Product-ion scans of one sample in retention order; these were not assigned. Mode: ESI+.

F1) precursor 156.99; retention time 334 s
# mass/charge	Int.
115.9643	100
125.0026	36
106.9922	32
74.9381	31
133.9746	19
97.0079	12
92.9485	11
78.9976	6
116.9733	2
142.0777	2

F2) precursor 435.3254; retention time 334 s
# mass/charge	Int.
121.1015	100
147.1166	90
95.0859	88
107.0859	77
133.1015	72
119.0856	67
109.1016	66
435.3276	60
173.1325	57
187.1481	54
123.1169	51
81.0702	50
175.1480	50
161.1327	49
159.1169	45
93.0702	44
135.1168	44
105.0703	41
145.1011	40
157.1014	39
135.0806	38
201.1638	37
149.1327	35
185.1324	35
213.1634	35
199.1482	34
203.1429	33
171.1168	33

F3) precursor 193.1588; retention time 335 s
# mass/charge	Int.
109.0650	100
193.1586	93
135.1168	67
175.1479	64
107.0857	52
119.0856	39
133.1012	38
123.1169	38
93.0702	36
95.0497	36
95.0860	32
81.0704	30
69.0704	29
71.0497	27
109.1014	25
64.0668	25
107.9601	23
135.0439	21
85.0649	20
149.1325	19
137.0962	18
64.0705	16
97.1015	15
105.0699	15
147.1168	14
151.1118	14
123.0805	13
121.1011	13

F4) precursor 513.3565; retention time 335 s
# mass/charge	Int.
513.3544	100
159.1165	12
95.0860	9
133.1013	8
109.1014	7
119.0857	7
213.1637	7
107.0858	7
81.0703	4
197.1325	4
187.1485	4
173.1334	4
171.1168	4
135.1169	3
185.1325	3
147.1166	3
161.1323	3
311.2376	3
121.1014	3
157.1009	3
145.1013	3
71.0495	3
123.1166	3
93.0704	3
229.1571	3
123.0810	3
183.1164	2
69.0706	2

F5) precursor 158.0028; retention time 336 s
# mass/charge	Int.
125.0025	100
106.9921	90
115.9642	54
97.0079	30
117.9596	27
74.9380	21
78.9975	17
76.9335	9
133.9746	9
128.9507	9
92.9484	7
55.9351	6
102.0916	6
135.9699	5
135.9453	4
158.0028	3
94.9438	3
116.9606	2
130.0079	2
146.9612	2
148.0184	2

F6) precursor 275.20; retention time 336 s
# mass/charge	Int.
275.2001	100
119.0856	90
133.1011	81
105.0701	77
147.1167	66
81.0702	49
93.0703	46
95.0858	43
145.1007	41
91.0546	40
107.0856	37
159.1165	35
69.0704	32
131.0855	31
121.1013	31
67.0548	28
79.0546	28
149.0958	24
161.1324	20
109.1013	20
83.0859	18
135.1167	18
173.1326	17
55.0549	14
257.1897	14
169.1010	14
109.0649	14
117.0699	13

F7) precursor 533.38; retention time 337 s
# mass/charge	Int.
533.3807	100
195.0992	12
399.2888	11
501.3552	10
500.3413	7
277.1771	2
135.1162	2
348.2220	2
515.3739	2
194.1302	2
433.2945	1
126.9449	1

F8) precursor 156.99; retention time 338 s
# mass/charge	Int.
115.9642	100
125.0025	31
74.9380	30
106.9922	26
133.9746	18
92.9484	10
97.0079	10
78.9975	5
116.9730	2

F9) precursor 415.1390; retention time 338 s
# mass/charge	Int.
347.0758	100
332.0520	16
348.0790	11
331.0441	8
314.0411	6
286.0467	6
287.0543	6
315.0494	5
153.0182	4
95.0858	3
69.0703	3
81.0702	2
291.0850	2

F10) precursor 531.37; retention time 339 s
# mass/charge	Int.
531.3648	100
499.3402	74
347.2185	22
500.3400	15
513.3514	13
279.1564	12
415.2838	9
263.1609	5
277.1769	4
209.1143	4
124.0495	3
321.2012	3
410.3876	3
157.1004	3
82.0704	2
291.1918	2
114.0915	2
346.9553	2
151.0731	2
261.2791	2
165.0889	2
113.8513	2
86.9223	2
143.9909	2
263.9316	2
183.1155	2

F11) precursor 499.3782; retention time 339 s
# mass/charge	Int.
95.0859	100
421.3472	90
213.1638	78
135.1171	69
199.1482	69
107.0858	65
171.1168	59
201.1638	59
109.1014	59
189.1634	58
133.1012	57
203.1797	56
499.3841	56
121.1013	54
119.0857	54
157.1015	50
161.1323	49
159.1170	46
175.1482	45
173.1327	45
187.1482	44
147.1167	43
93.0703	42
81.0702	42
163.1484	34
123.1172	34
145.1011	31
231.1749	30

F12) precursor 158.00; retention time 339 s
# mass/charge	Int.
125.0026	100
106.9922	89
115.9643	55
97.0079	31
117.9597	27
74.9381	20
78.9975	16
133.9746	10
76.9335	8
128.9508	8
92.9485	7
55.9351	6
102.0917	5
135.9698	4
135.9451	4
94.9439	3
130.0079	3
148.0181	2
64.0699	2
146.9612	2
158.0025	2

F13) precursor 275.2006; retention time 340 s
# mass/charge	Int.
133.1012	100
119.0857	73
105.0701	71
275.2001	70
147.1167	56
91.0546	34
93.0703	32
81.0704	30
95.0860	29
145.1010	27
107.0858	24
67.0549	23
159.1170	22
63.9962	21
55.0549	19
79.0547	19
131.0857	18
69.0704	18
121.1012	14
83.0859	13
173.1319	13
161.1328	12
109.1016	11
117.0700	9
257.1895	8
149.0958	8
135.1167	8
157.1008	7

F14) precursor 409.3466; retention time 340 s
# mass/charge	Int.
203.1793	100
95.0859	83
177.1635	77
149.1322	62
205.1585	61
121.1013	56
107.0859	48
175.1480	44
163.1480	43
109.1013	39
81.0702	36
147.1167	29
133.1013	29
135.1167	28
119.0857	27
189.1636	26
187.1477	25
93.0701	25
161.1325	22
105.0702	18
159.1166	17
123.1166	14
163.1115	13
145.1011	12
191.1797	10
69.0704	10
83.0859	9
204.1824	6

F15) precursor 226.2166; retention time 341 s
# mass/charge	Int.
69.0705	100
83.0860	63
97.1016	51
57.0706	32
135.1168	31
111.1171	28
81.0705	27
121.1014	27
95.0858	27
100.0760	26
109.1014	25
226.2161	25
191.1793	24
55.0549	23
71.0861	22
111.0806	21
97.0652	20
114.0917	19
107.0859	18
125.0962	16
209.1895	15
93.0702	14
149.1325	13
67.0548	11
192.9114	11
86.0603	10
128.1071	10
220.9055	10

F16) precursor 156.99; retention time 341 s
# mass/charge	Int.
115.9642	100
74.9380	31
125.0026	28
106.9922	25
133.9746	17
92.9484	9
97.0079	9
78.9975	5

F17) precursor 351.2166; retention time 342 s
# mass/charge	Int.
137.0596	100
81.0703	17
69.0704	14
111.0442	14
93.0701	12
67.0548	12
151.1116	11
107.0857	11
95.0495	11
95.0858	10
79.0546	10
147.1167	9
133.1010	8
109.1014	8
161.0961	8
121.1012	8
81.0339	7
105.0701	7
135.1168	7
203.1794	6
231.1743	6
119.0858	6
175.1116	6
161.1317	6
213.1636	6
55.0548	5
123.1170	5
57.0341	5

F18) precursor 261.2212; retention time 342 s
# mass/charge	Int.
93.0702	100
121.1012	98
107.0857	90
81.0704	83
95.0858	83
135.1168	78
243.2102	69
261.2209	67
149.1323	64
79.0547	53
67.0549	50
161.1324	47
163.1480	47
109.1013	46
147.1166	46
133.1012	42
173.1323	39
187.1480	38
69.0705	37
119.0856	36
203.1789	34
145.1011	33
159.1168	31
131.0855	30
105.0701	29
83.0861	24
55.0548	23
97.1013	20

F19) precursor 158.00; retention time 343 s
# mass/charge	Int.
125.0026	100
106.9922	91
115.9642	60
97.0079	31
117.9596	29
74.9380	23
78.9975	17
133.9746	11
76.9335	9
128.9508	9
102.0916	7
92.9485	7
55.9351	7
135.9699	5
135.9454	4
94.9437	4
146.9611	3
63.8899	3
130.0081	2
148.0183	2
116.9603	2
57.0706	2
142.0773	2

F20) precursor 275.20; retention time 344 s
# mass/charge	Int.
119.0858	100
105.0702	78
275.2005	73
133.1012	63
91.0546	48
107.0858	35
81.0704	34
93.0703	25
147.1170	25
67.0549	25
95.0859	22
79.0548	21
69.0705	21
145.1011	19
131.0856	19
55.0550	18
135.0803	17
149.0961	16
121.1014	14
161.1323	13
117.0703	12
159.1165	12
109.1015	12
257.1910	12
107.0493	11
83.0860	9
135.1172	8
173.1329	7

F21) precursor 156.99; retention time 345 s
# mass/charge	Int.
115.9643	100
74.9381	32
125.0026	28
106.9923	26
133.9747	18
92.9485	10
97.0080	9
78.9975	4

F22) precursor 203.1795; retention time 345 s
# mass/charge	Int.
147.1167	100
203.1794	96
95.0859	52
105.0701	47
84.9602	42
109.1014	41
133.1012	36
119.0857	32
107.0859	32
81.0704	28
161.1324	27
121.1011	22
175.1478	15
93.0702	14
69.0704	14
123.1168	10
180.9840	10
91.0546	9
162.9734	8
67.0547	6
116.9517	6
148.1202	6
145.1014	5
135.1167	4
57.0704	4
55.0549	2
102.9707	2
161.0961	2

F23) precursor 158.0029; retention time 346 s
# mass/charge	Int.
125.0026	100
106.9922	90
115.9643	69
117.9597	33
97.0079	32
74.9381	26
78.9975	18
133.9746	13
76.9335	11
92.9485	8
128.9508	8
102.0917	7
135.9700	6
55.9351	6
135.9454	4
94.9439	4
116.9605	3
146.9611	2
130.0076	2
64.0299	2
158.0027	2

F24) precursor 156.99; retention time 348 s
# mass/charge	Int.
115.9643	100
74.9381	29
125.0027	26
106.9923	22
133.9747	17
92.9485	10
97.0080	7
78.9976	5

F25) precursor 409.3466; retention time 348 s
# mass/charge	Int.
203.1794	100
177.1637	80
95.0859	77
149.1325	59
205.1587	59
107.0858	58
121.1013	56
163.1482	41
109.1015	40
175.1482	37
81.0704	34
189.1639	33
133.1012	31
147.1168	27
187.1481	27
135.1170	26
93.0703	22
119.0857	22
105.0702	19
161.1325	19
163.1118	17
123.1171	15
191.1797	15
201.1634	11
145.1009	11
69.0704	10
204.1833	9
83.0860	8

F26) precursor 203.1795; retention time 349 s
# mass/charge	Int.
203.1794	100
147.1168	97
105.0702	76
133.1012	73
95.0859	52
109.1014	44
119.0857	43
161.1324	35
81.0704	31
84.9602	27
107.0858	27
121.1013	24
175.1480	21
69.0705	16
93.0702	11
91.0546	10
123.1171	9
180.9843	8
135.1169	7
67.0548	7
148.1198	6
162.9733	6
83.0861	6
55.0549	5
106.0735	4
57.0705	4
134.1046	4
79.0547	3

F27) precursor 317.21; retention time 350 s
# mass/charge	Int.
317.2104	100
187.1485	10
60.0450	10
308.3128	8
111.0805	8
56.9654	7
97.9920	7
281.2263	6
176.0468	6
95.0865	6
149.1315	6
216.1528	6
92.0498	5
63.9584	5

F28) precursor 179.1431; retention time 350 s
# mass/charge	Int.
81.0704	100
95.0859	83
67.0549	83
179.1430	71
79.0548	59
93.0703	48
119.0857	41
91.0547	41
97.0651	38
83.0496	35
133.1013	31
105.0702	29
161.1324	24
55.0549	23
83.0860	22
109.1014	20
81.0341	18
69.0705	18
155.9747	17
107.0858	16
113.0962	11
135.1168	10
109.0648	10
121.1012	9
157.0107	9
111.0808	8
134.9562	8
137.9641	8

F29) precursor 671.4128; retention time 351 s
# mass/charge	Int.
511.3392	100
183.0627	19
512.3438	12
671.4158	6

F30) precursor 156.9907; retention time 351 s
# mass/charge	Int.
115.9643	100
74.9381	32
125.0027	23
106.9923	20
133.9747	18
92.9485	10
97.0080	7
78.9976	4

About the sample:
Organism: Euphorbiaceae
MS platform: Q-Exactive Plus
Preparation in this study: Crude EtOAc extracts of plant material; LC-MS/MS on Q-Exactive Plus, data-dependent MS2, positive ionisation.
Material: plant crude extract
Method: Q-Exactive Plus, ddMS2, positive mode
Setting: New Caledonia
Extract: ethyl acetate
Study: New Caledonian Euphorbiaceae part2
